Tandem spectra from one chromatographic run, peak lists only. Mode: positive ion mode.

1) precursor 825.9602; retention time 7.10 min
strong (>30%): 825.962
medium (5-30%): 337.898 551.510 273.202 185.902 469.906 823.545 693.954 264.967 309.992

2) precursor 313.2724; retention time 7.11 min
strong (>30%): 313.272 110.104
medium (5-30%): 230.139 213.115 127.957

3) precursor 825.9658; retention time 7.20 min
strong (>30%): 825.955 497.277
medium (5-30%): 87.039 495.372 167.938 493.340 496.192 244.935 498.275 823.543

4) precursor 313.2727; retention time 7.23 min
strong (>30%): 313.268
medium (5-30%): 235.206 259.259 223.059 311.267 230.103 230.120

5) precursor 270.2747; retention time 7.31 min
strong (>30%): 228.227 102.090 119.090 253.172 235.195
medium (5-30%): 185.086

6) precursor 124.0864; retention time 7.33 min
strong (>30%): 124.088
weak (<5%): 114.138

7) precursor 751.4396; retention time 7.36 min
strong (>30%): 751.437
medium (5-30%): 579.512 748.970 749.409 209.164 749.549 587.256 580.566 639.438 749.503

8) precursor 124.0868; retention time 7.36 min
strong (>30%): 124.087
medium (5-30%): 123.088 124.037 124.057

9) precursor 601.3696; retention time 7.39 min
strong (>30%): 267.121 323.183 489.241 163.109 433.186
medium (5-30%): 415.180 527.299 324.204 472.239 545.292

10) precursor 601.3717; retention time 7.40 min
strong (>30%): 323.182 267.125 433.187 415.173 527.303 489.234
medium (5-30%): 545.314 490.244 471.232 546.325

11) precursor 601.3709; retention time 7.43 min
strong (>30%): 323.182 267.116 489.252 471.241
medium (5-30%): 490.251 219.171 527.158 268.120 528.295 433.213

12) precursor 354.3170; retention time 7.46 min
strong (>30%): 331.300 354.312
medium (5-30%): 226.954 284.190 352.222 313.199 101.040 313.249 313.292 352.182

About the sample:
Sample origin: Staphylococcus aureus
Mass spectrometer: maXis
Extract: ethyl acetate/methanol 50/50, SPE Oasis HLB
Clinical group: atopic dermatitis
Material: bacterial isolate extract
Title: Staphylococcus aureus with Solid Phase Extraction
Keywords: metabolomics, LC-MS
